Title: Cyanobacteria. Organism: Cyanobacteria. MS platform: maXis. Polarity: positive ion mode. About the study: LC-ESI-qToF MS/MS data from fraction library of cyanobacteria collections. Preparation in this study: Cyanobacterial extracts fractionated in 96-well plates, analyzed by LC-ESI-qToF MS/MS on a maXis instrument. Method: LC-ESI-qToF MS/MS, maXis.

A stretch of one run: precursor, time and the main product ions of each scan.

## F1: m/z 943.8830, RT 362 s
596.972   100%; 471.248   91%; 297.266   80%; 855.130   80%; 878.164   80%; 867.309   77%; 318.992   74%; 460.332   74%; 736.761   74%; 241.124   72%; 526.346   72%; 567.162   71%; 872.129   71%; 316.158   69%; 489.831   69%; 666.091   69%; 855.509   69%; 269.163   68%; 571.280   68%; 728.787   68%; 863.141   68%; 669.375   66%

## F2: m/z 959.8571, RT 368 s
687.772   100%; 216.142   95%; 226.955   92%; 720.205   85%; 957.542   85%; 892.165   84%; 466.288   82%; 884.275   82%; 763.864   81%; 461.268   79%; 857.740   79%; 888.726   79%; 511.313   77%; 394.376   76%; 633.263   76%; 512.317   74%; 876.638   74%; 882.139   74%; 669.337   73%; 484.274   71%; 744.324   71%; 785.738   71%

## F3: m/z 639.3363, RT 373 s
319.099   100%; 611.602   93%; 344.189   91%; 453.283   91%; 336.142   86%; 477.108   86%; 133.107   84%; 365.142   83%; 385.250   81%; 247.115   78%; 550.272   78%; 301.150   76%; 359.259   76%; 418.246   76%; 488.769   76%; 519.982   76%; 304.677   74%; 330.148   74%; 528.779   74%; 157.099   72%; 282.903   71%; 363.251   71%

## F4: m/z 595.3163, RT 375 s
303.153   100%; 301.140   90%; 490.042   76%; 174.033   72%; 273.064   63%; 316.165   63%; 170.088   62%; 544.256   62%; 131.084   60%; 235.129   60%; 302.135   60%; 592.293   60%; 278.196   59%; 202.094   56%; 419.712   56%; 437.172   56%; 294.944   54%; 415.247   54%; 457.284   54%; 516.660   54%; 348.284   53%; 143.880   51%

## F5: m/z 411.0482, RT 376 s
301.140   100%; 409.253   26%; 371.163   22%; 302.141   22%; 340.411   19%; 411.045   19%; 409.394   19%; 381.968   19%; 408.181   19%; 377.298   18%; 409.356   18%; 98.950   17%; 349.933   17%; 147.078   17%; 409.427   17%; 177.093   17%; 335.155   16%; 409.163   16%; 220.932   16%; 318.658   16%; 123.081   15%; 329.873   15%

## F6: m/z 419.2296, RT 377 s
417.256   100%; 169.101   69%; 274.124   69%; 149.093   63%; 256.110   63%; 219.154   62%; 343.237   62%; 359.141   62%; 382.205   62%; 388.700   61%; 399.325   61%; 305.807   60%; 209.077   58%; 154.090   57%; 173.110   57%; 372.189   57%; 273.228   56%; 308.224   56%; 321.289   56%; 228.114   55%; 140.123   54%; 227.891   54%

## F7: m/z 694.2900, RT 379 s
419.184   100%; 482.218   70%; 692.294   60%; 629.147   57%; 348.291   55%; 420.200   50%; 301.148   49%; 424.894   48%; 288.927   47%; 559.217   45%; 242.927   43%; 441.290   42%; 655.958   42%; 482.680   41%; 369.177   39%; 546.757   39%; 250.194   38%; 413.276   38%; 566.759   38%; 364.089   37%; 421.186   37%; 251.127   36%

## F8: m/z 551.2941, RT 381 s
135.056   100%; 465.258   90%; 302.139   79%; 171.024   70%; 335.657   70%; 415.064   67%; 267.715   63%; 503.310   60%; 501.200   59%; 528.779   59%; 467.014   58%; 127.037   57%; 295.200   57%; 444.276   57%; 203.134   56%; 274.061   56%; 336.759   55%; 481.345   55%; 481.375   55%; 481.514   55%; 483.302   55%; 512.339   55%

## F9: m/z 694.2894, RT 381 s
692.296   100%; 482.199   99%; 580.230   82%; 595.303   79%; 691.409   75%; 482.215   74%; 691.288   74%; 158.961   56%; 573.732   54%; 197.119   52%; 254.154   50%; 237.148   49%; 483.213   49%; 239.145   48%; 692.383   48%; 605.812   47%; 680.376   47%; 279.113   45%; 301.084   45%; 404.208   45%; 319.173   43%; 524.166   43%

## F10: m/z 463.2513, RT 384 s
444.354   100%; 445.347   93%; 317.717   75%; 358.026   75%; 424.518   71%; 171.057   69%; 389.049   62%; 292.321   61%; 199.090   57%; 181.120   56%; 244.136   56%; 350.895   56%; 426.344   56%; 157.102   55%; 377.212   55%; 244.880   51%; 355.117   51%; 337.166   50%; 176.022   49%; 203.864   49%; 407.407   49%; 446.368   49%

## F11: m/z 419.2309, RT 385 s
293.135   100%; 205.082   98%; 333.186   82%; 258.207   67%; 356.311   64%; 379.231   57%; 300.260   52%; 331.144   52%; 400.746   52%; 417.258   51%; 349.197   49%; 264.171   48%; 287.877   48%; 287.171   47%; 360.698   47%; 127.037   46%; 314.204   45%; 161.099   44%; 291.135   44%; 405.313   44%; 363.118   43%; 398.824   43%

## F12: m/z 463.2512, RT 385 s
377.195   100%; 337.184   83%; 337.150   57%; 374.979   57%; 219.097   54%; 378.205   52%; 452.250   51%; 365.157   49%; 295.204   48%; 199.102   47%; 281.706   46%; 377.241   46%; 461.263   46%; 318.168   45%; 244.964   44%; 320.264   44%; 334.927   44%; 373.073   44%; 335.136   43%; 182.993   42%; 335.767   41%; 135.047   40%

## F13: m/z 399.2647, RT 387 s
247.203   100%; 271.154   84%; 397.301   82%; 263.122   64%; 272.155   62%; 186.024   61%; 397.210   60%; 376.252   56%; 396.351   56%; 374.239   55%; 382.218   55%; 193.127   54%; 121.104   52%; 310.093   52%; 345.650   52%; 223.094   51%; 101.022   49%; 119.091   49%; 121.069   49%; 133.086   49%; 137.086   49%; 263.153   49%

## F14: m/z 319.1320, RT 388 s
107.970   100%; 275.180   100%; 217.032   98%; 113.105   92%; 317.207   88%; 243.104   85%; 244.142   83%; 112.125   82%; 183.017   82%; 274.167   82%; 187.154   80%; 302.887   80%; 162.007   78%; 300.901   78%; 317.348   77%; 123.123   75%; 156.987   75%; 214.999   75%; 286.153   75%; 117.957   73%; 65.889   72%; 250.960   72%

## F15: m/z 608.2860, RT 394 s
605.426   100%; 606.426   47%; 548.336   24%; 331.224   16%; 546.278   12%; 346.320   9%; 570.300   9%; 516.036   9%; 593.277   9%; 495.339   8%; 111.042   8%; 418.901   8%; 505.321   8%; 546.971   8%; 545.766   8%; 115.857   7%; 501.249   7%; 272.097   7%; 301.147   7%; 392.881   7%; 226.948   7%; 565.107   7%

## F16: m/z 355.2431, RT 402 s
353.278   100%; 288.265   75%; 165.101   66%; 271.156   66%; 80.945   62%; 131.084   61%; 353.113   61%; 353.237   59%; 290.724   58%; 261.210   57%; 274.197   57%; 316.920   57%; 275.091   55%; 332.296   55%; 184.223   54%; 275.890   54%; 313.185   54%; 314.007   54%; 179.035   53%; 252.916   53%; 303.195   50%; 308.889   49%

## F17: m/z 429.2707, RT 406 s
226.953   100%; 362.928   49%; 333.255   36%; 427.240   30%; 340.118   30%; 353.289   30%; 411.368   30%; 341.040   29%; 412.335   29%; 177.114   29%; 346.020   28%; 364.180   28%; 388.853   28%; 420.753   28%; 391.343   27%; 426.245   27%; 67.898   27%; 109.102   27%; 231.174   27%; 320.213   27%; 323.258   27%; 60.076   26%

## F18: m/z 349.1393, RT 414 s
270.317   100%; 235.136   90%; 347.224   62%; 296.142   56%; 291.203   53%; 151.100   50%; 129.057   48%; 213.161   48%; 249.078   48%; 309.200   46%; 293.285   45%; 341.172   45%; 304.017   44%; 331.259   44%; 139.046   43%; 212.125   42%; 298.982   42%; 84.054   41%; 214.926   41%; 247.187   40%; 264.168   40%; 288.928   40%

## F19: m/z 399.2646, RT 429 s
64.011   100%; 319.337   91%; 323.132   88%; 185.155   86%; 319.867   86%; 397.243   83%; 367.698   81%; 291.229   76%; 348.296   74%; 175.154   72%; 271.149   72%; 330.252   72%; 350.260   72%; 343.255   71%; 161.832   69%; 201.107   69%; 347.336   69%; 374.905   69%; 220.849   67%; 339.203   67%; 322.260   66%; 364.369   64%

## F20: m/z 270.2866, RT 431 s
250.124   100%; 250.940   83%; 251.202   81%; 200.157   80%; 204.225   80%; 216.261   80%; 253.241   80%; 254.230   78%; 215.180   76%; 223.121   75%; 268.149   75%; 268.302   75%; 101.004   73%; 128.951   71%; 245.936   71%; 131.954   70%; 155.147   70%; 255.174   70%; 107.089   68%; 171.027   68%; 177.912   68%; 181.177   68%

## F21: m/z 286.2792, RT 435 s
284.329   100%; 284.293   19%; 220.939   12%; 100.034   10%; 268.305   10%; 265.149   9%; 97.102   9%; 163.078   8%; 234.925   8%; 209.198   8%; 145.098   8%; 151.168   8%; 273.231   8%; 174.170   7%; 229.963   7%; 269.229   7%; 96.914   7%; 225.081   7%; 153.172   7%; 159.134   7%; 168.219   7%; 213.164   7%

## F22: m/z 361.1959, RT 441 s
274.192   100%; 235.131   46%; 275.193   16%; 306.183   16%; 233.154   13%; 173.096   10%; 158.961   8%; 359.236   8%; 236.136   8%; 223.134   7%; 286.312   7%; 343.224   6%; 179.102   6%; 361.191   6%; 276.198   5%; 291.193   5%; 226.954   4%; 161.078   4%; 172.084   4%; 275.161   4%; 234.169   4%; 232.867   4%

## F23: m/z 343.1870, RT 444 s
341.261   100%; 196.118   97%; 250.163   92%; 317.097   89%; 169.109   86%; 326.207   81%; 323.194   79%; 294.869   78%; 297.891   78%; 314.184   78%; 163.076   76%; 201.119   76%; 300.888   76%; 280.932   75%; 276.155   73%; 308.941   73%; 177.910   71%; 267.202   71%; 341.197   70%; 341.304   70%; 96.971   68%; 125.095   68%

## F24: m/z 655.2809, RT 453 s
319.226   100%; 107.970   68%; 637.341   65%; 343.226   61%; 344.221   48%; 569.787   48%; 251.149   42%; 365.190   40%; 362.192   37%; 515.290   37%; 577.314   36%; 653.329   35%; 574.377   34%; 592.831   32%; 275.186   31%; 335.199   31%; 349.844   30%; 547.908   30%; 581.809   30%; 581.266   29%; 655.276   29%; 605.803   29%

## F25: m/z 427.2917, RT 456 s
288.924   100%; 226.954   35%; 424.298   25%; 362.931   23%; 423.309   22%; 340.661   21%; 157.049   20%; 214.920   19%; 362.845   19%; 232.928   19%; 347.863   19%; 425.327   19%; 321.668   18%; 268.113   18%; 384.794   18%; 226.901   17%; 287.200   17%; 166.091   17%; 373.194   17%; 407.363   17%; 415.682   17%; 312.262   16%

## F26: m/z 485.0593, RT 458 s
288.933   100%; 367.908   88%; 465.355   82%; 482.319   80%; 249.103   79%; 456.237   77%; 367.744   74%; 424.309   74%; 109.098   71%; 298.675   69%; 337.110   68%; 436.278   68%; 461.114   65%; 219.057   63%; 469.176   63%; 365.142   62%; 482.536   62%; 303.947   60%; 366.691   58%; 413.881   58%; 211.059   57%; 335.220   57%

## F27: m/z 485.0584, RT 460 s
482.320   100%; 482.290   78%; 483.333   78%; 425.736   62%; 236.134   61%; 135.059   58%; 235.132   57%; 451.242   57%; 168.935   55%; 253.102   55%; 233.067   52%; 295.207   52%; 350.903   52%; 436.394   52%; 342.201   51%; 407.696   51%; 417.155   51%; 319.227   49%; 158.963   48%; 446.256   48%; 167.103   46%; 337.224   46%

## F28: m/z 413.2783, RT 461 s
411.279   100%; 411.358   95%; 337.219   84%; 165.074   73%; 404.223   72%; 350.268   70%; 301.139   67%; 302.730   65%; 366.276   64%; 304.235   63%; 325.190   63%; 335.150   63%; 207.088   62%; 219.039   62%; 287.235   60%; 387.182   60%; 402.089   59%; 118.982   58%; 391.235   58%; 392.035   58%; 298.919   57%; 305.253   57%

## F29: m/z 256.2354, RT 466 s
213.121   100%; 134.957   98%; 194.918   90%; 243.946   90%; 254.174   72%; 213.923   70%

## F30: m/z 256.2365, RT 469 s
211.812   100%; 215.119   93%; 234.937   91%; 213.958   90%; 148.826   88%; 155.144   88%; 240.273   88%; 151.112   86%; 218.931   86%; 221.853   83%; 239.234   83%; 180.141   79%; 232.087   76%; 102.061   74%; 122.107   74%; 103.952   72%; 163.057   72%; 195.908   72%; 212.935   72%; 133.086   71%; 175.133   69%; 240.943   69%

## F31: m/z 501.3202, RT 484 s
226.957   100%; 481.331   64%; 459.363   57%; 498.320   57%; 445.817   56%; 298.173   55%; 139.114   54%; 467.300   54%; 499.316   49%; 366.253   48%; 326.314   47%; 443.315   47%; 334.207   45%; 403.263   44%; 200.169   43%; 439.168   43%; 328.659   42%; 362.988   42%; 421.978   42%; 497.565   42%; 109.102   41%; 396.830   41%

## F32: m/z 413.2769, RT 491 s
411.363   100%; 371.169   99%; 393.309   86%; 266.886   62%; 384.267   61%; 357.157   60%; 254.285   58%; 379.258   58%; 169.088   57%; 224.905   56%; 303.909   56%; 349.096   52%; 346.664   51%; 276.217   50%; 255.206   49%; 350.887   49%; 162.941   48%; 205.014   48%; 237.151   48%; 369.292   48%; 404.712   48%; 117.096   47%

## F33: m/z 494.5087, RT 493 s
288.924   100%; 362.922   39%; 226.955   39%; 492.356   25%; 202.103   23%; 308.972   23%; 442.123   20%; 267.166   19%; 492.420   19%; 220.929   19%; 398.966   18%; 452.282   18%; 210.121   17%; 406.183   17%; 476.291   17%; 494.505   17%; 177.111   17%; 312.192   17%; 198.104   16%; 227.099   16%; 290.181   16%; 425.203   16%

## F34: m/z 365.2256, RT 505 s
263.163   100%; 149.094   29%; 251.163   25%; 222.161   23%; 347.255   21%; 264.166   18%; 123.042   16%; 193.118   15%; 226.952   13%; 237.149   11%; 348.264   10%; 158.963   8%; 265.167   7%; 279.234   6%; 110.034   5%; 179.112   5%; 179.065   5%; 278.194   5%; 217.114   5%; 262.154   5%; 223.171   5%; 234.161   5%

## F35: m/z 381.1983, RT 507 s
335.862   100%; 107.968   73%; 69.924   67%; 319.142   62%; 304.670   61%; 205.165   60%; 281.132   60%; 100.072   59%; 208.112   59%; 245.191   59%; 378.405   57%; 363.243   52%; 279.137   51%; 322.050   51%; 343.145   51%; 270.894   50%; 263.124   49%; 345.284   49%; 172.956   46%; 286.295   46%; 352.164   46%; 379.254   46%

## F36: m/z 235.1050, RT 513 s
135.052   100%; 123.052   95%; 202.139   85%; 219.113   75%; 169.098   71%; 215.035   71%; 192.135   69%; 210.897   68%; 222.895   62%; 122.062   60%; 170.010   60%; 188.027   60%; 221.136   58%; 109.910   55%; 192.939   54%

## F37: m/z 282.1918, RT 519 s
134.099   100%; 211.138   70%; 133.083   68%; 250.169   51%; 214.925   50%; 236.998   45%; 264.941   44%; 187.051   43%; 206.996   43%; 241.168   43%; 200.955   42%; 231.030   42%; 243.140   42%; 177.169   41%; 97.102   40%; 243.881   40%; 169.108   40%; 210.123   40%; 262.888   40%; 112.125   39%; 144.002   39%; 171.063   39%

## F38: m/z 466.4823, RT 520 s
288.920   100%; 361.158   76%; 464.702   72%; 123.088   67%; 442.146   66%; 418.746   62%; 226.945   61%; 245.050   61%; 287.046   61%; 131.082   59%; 237.089   59%; 279.139   58%; 464.958   58%; 323.075   57%; 448.434   57%; 464.269   57%; 177.119   56%; 390.888   56%; 430.270   56%; 444.791   56%; 428.368   54%; 262.925   53%

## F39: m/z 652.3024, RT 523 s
158.966   100%; 618.765   83%; 649.357   77%; 263.124   67%; 219.101   65%; 261.126   65%; 634.686   65%; 155.075   60%; 241.097   60%; 500.852   60%; 650.397   60%; 226.959   59%; 649.485   57%; 359.025   55%; 542.312   55%; 650.672   55%; 303.330   54%; 305.212   54%; 379.079   54%; 415.868   54%; 648.901   54%; 207.093   52%

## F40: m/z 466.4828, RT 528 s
158.963   100%; 464.214   98%; 385.192   67%; 310.047   61%; 356.904   61%; 427.370   58%; 194.926   57%; 288.916   57%; 422.957   55%; 171.118   54%; 141.095   52%; 239.160   52%; 360.849   52%; 440.679   52%; 330.908   51%; 226.955   49%; 242.289   49%; 243.293   49%; 291.971   49%; 399.889   49%; 121.040   48%; 356.247   48%

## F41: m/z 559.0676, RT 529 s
288.919   100%; 292.268   66%; 301.211   56%; 293.264   42%; 306.336   34%; 557.134   34%; 285.090   31%; 280.261   31%; 233.116   30%; 282.984   30%; 508.122   30%; 326.876   29%; 217.123   29%; 235.163   29%; 253.181   29%; 518.336   29%; 557.407   29%; 226.945   28%; 362.928   28%; 536.515   27%; 373.100   26%; 420.304   26%

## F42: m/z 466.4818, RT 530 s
242.284   100%; 156.095   74%; 410.221   70%; 234.858   63%; 463.247   63%; 254.923   61%; 169.920   60%; 338.178   56%; 457.808   56%; 405.225   51%; 329.851   50%; 295.192   44%

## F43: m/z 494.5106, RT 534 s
288.921   100%; 226.953   96%; 294.944   80%; 289.929   69%; 264.825   48%; 408.240   48%; 485.370   48%; 356.907   44%; 414.781   37%; 335.165   36%; 487.007   36%; 243.940   35%; 335.278   35%; 268.296   34%; 325.265   34%; 368.134   34%; 482.755   34%; 453.817   34%; 243.281   33%; 430.849   33%; 490.518   33%; 360.860   32%

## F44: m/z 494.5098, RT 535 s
288.921   100%; 226.951   39%; 362.931   39%; 356.908   37%; 492.549   37%; 227.036   30%; 250.141   30%; 419.224   30%; 483.574   29%; 158.969   29%; 339.244   28%; 351.294   28%; 123.044   27%; 216.927   27%; 421.366   27%; 423.857   27%; 424.894   27%; 237.090   26%; 421.799   26%; 249.169   26%; 454.352   25%; 377.883   25%

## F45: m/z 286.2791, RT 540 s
284.298   100%; 220.932   8%; 157.019   5%; 269.189   4%; 284.123   4%; 226.194   4%; 265.178   4%; 184.890   4%; 220.069   4%; 244.275   4%; 69.950   3%; 216.139   3%; 227.030   3%; 261.023   3%; 97.104   3%; 131.093   3%; 144.102   3%; 173.071   3%; 240.232   3%; 202.901   3%; 221.056   3%; 284.203   3%

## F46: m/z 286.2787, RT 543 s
284.296   100%; 220.939   10%; 155.181   6%; 170.039   6%; 284.237   6%; 204.128   6%; 241.066   5%; 240.915   5%; 158.956   5%; 245.104   5%; 122.065   5%; 221.909   5%; 257.245   5%; 267.123   5%; 185.969   4%; 218.936   4%; 229.155   4%; 247.898   4%; 75.985   4%; 156.070   4%; 242.865   4%; 111.999   4%

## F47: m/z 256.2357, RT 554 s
189.164   100%; 237.192   82%; 98.098   62%; 254.103   53%; 133.171   50%; 190.008   50%; 227.129   49%; 188.989   45%; 145.895   44%; 220.935   44%; 232.925   44%; 131.052   43%; 217.879   43%; 81.884   42%; 148.018   41%; 240.288   41%; 237.152   39%; 95.084   38%; 183.116   38%; 187.988   38%; 195.914   37%; 226.083   37%

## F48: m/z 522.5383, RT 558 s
270.315   100%; 184.890   61%; 520.579   41%; 365.134   39%; 320.876   38%; 455.265   34%; 377.333   34%; 384.270   32%; 388.865   31%; 480.767   31%; 489.807   31%; 498.490   31%; 246.943   30%; 515.791   29%; 426.353   28%; 500.825   28%; 336.927   27%; 352.316   27%; 443.270   27%; 491.863   26%; 239.936   26%; 429.214   25%

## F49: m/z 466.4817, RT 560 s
463.286   100%; 458.433   41%; 464.272   41%; 385.238   37%; 398.910   37%; 135.054   36%; 90.980   34%; 226.226   34%; 343.082   34%; 251.130   33%; 129.992   30%; 334.141   30%; 414.257   30%; 331.230   29%; 431.026   29%; 207.816   28%; 328.883   28%; 432.660   27%; 209.152   26%; 330.853   26%; 402.276   26%; 102.075   26%

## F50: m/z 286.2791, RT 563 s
284.297   100%; 220.936   48%; 284.264   33%; 165.978   27%; 253.203   25%; 219.095   25%; 280.901   23%; 127.167   23%; 200.944   23%; 243.890   23%; 248.255   23%; 238.754   22%; 284.334   22%; 80.011   21%; 267.839   21%; 203.179   20%; 230.854   20%; 121.881   20%; 219.016   20%; 174.961   19%

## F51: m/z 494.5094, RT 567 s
226.951   100%; 288.921   86%; 356.911   54%; 362.927   40%; 158.963   35%; 271.300   29%; 220.938   28%; 249.153   28%; 492.385   28%; 242.285   28%; 382.174   27%; 492.560   27%; 235.942   26%; 475.110   26%; 270.323   25%; 227.030   25%; 491.087   25%; 90.978   24%; 313.833   24%; 241.292   24%; 357.811   23%; 428.847   23%

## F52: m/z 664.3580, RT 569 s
661.448   100%; 662.466   57%; 510.557   56%; 226.951   46%; 381.299   45%; 661.978   44%; 634.867   43%; 608.333   38%; 585.237   36%; 617.742   34%; 570.785   33%; 571.732   33%; 595.247   33%; 609.763   32%; 158.967   30%; 385.227   30%; 498.888   30%; 192.083   29%; 305.175   28%; 430.911   28%; 611.809   28%; 498.966   27%

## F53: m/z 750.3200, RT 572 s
709.381   100%; 711.382   70%; 710.384   44%; 712.374   35%; 713.401   12%; 320.871   10%; 748.602   10%; 388.852   9%; 653.326   9%; 294.933   9%; 537.233   9%; 130.051   9%; 158.965   9%; 694.738   9%; 694.342   8%; 498.356   8%; 468.542   8%; 135.093   8%; 167.067   8%; 682.318   8%; 710.636   8%; 748.046   7%

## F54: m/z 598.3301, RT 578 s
596.423   100%; 226.951   99%; 430.913   68%; 294.940   62%; 362.924   62%; 595.917   62%; 596.651   56%; 498.889   55%; 595.421   53%; 327.239   52%; 560.893   51%; 273.048   47%; 347.799   47%; 532.860   46%; 184.893   45%; 539.797   45%; 587.413   45%; 495.587   44%; 526.830   44%; 540.005   44%; 580.469   44%; 341.348   44%

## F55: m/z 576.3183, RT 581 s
565.395   100%; 566.399   96%; 498.957   88%; 573.399   85%; 226.957   81%; 292.131   80%; 442.867   76%; 574.406   70%; 243.147   63%; 235.126   57%; 510.341   57%; 276.161   55%; 299.684   54%; 158.965   51%; 551.711   51%; 150.975   49%; 359.270   49%; 515.353   49%; 573.321   49%; 173.126   48%; 210.115   48%; 525.383   48%

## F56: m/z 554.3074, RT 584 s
420.885   100%; 441.299   82%; 551.628   56%; 416.866   53%; 551.895   53%; 543.375   50%; 550.620   49%; 552.385   48%; 270.292   39%; 240.925   36%; 358.837   36%; 528.011   34%; 528.981   34%; 397.271   33%; 468.772   33%; 210.115   32%; 372.336   32%; 202.123   31%; 421.896   31%; 174.936   31%; 333.197   31%; 422.871   31%

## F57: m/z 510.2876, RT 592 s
508.546   100%; 284.299   10%; 314.242   9%; 185.134   8%; 336.799   8%; 444.873   8%; 464.737   8%; 271.326   7%; 441.009   7%; 507.579   7%; 501.355   7%; 220.935   7%; 238.914   7%; 499.855   7%; 347.190   6%; 507.861   6%; 316.802   6%; 441.306   6%; 133.835   6%; 394.889   6%; 397.246   6%; 485.873   6%

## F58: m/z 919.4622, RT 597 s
226.954   100%; 242.928   63%; 158.966   49%; 629.757   36%; 811.727   35%; 639.339   35%; 692.832   33%; 261.216   32%; 306.880   32%; 622.297   32%; 493.260   31%; 677.989   31%; 797.314   31%; 779.741   29%; 336.932   29%; 443.162   29%; 450.364   29%; 580.236   29%; 257.057   28%; 410.479   28%; 844.710   28%; 362.924   27%

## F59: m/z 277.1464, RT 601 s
277.143   100%; 275.047   28%; 275.135   23%; 237.105   21%; 238.142   19%; 219.101   19%; 224.786   19%; 247.124   18%; 166.096   18%; 264.016   17%; 236.098   16%; 241.190   16%; 235.175   16%; 262.140   16%; 221.815   15%; 217.061   15%; 233.971   15%

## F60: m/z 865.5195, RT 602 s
226.954   100%; 320.867   37%; 430.921   37%; 796.772   36%; 566.882   34%; 457.833   33%; 341.797   30%; 262.920   29%; 265.963   29%; 728.786   28%; 634.875   27%; 830.044   27%; 735.309   26%; 809.765   26%; 498.908   25%; 394.882   25%; 301.209   24%; 660.804   24%; 814.405   24%; 807.037   24%; 861.630   24%; 158.965   23%
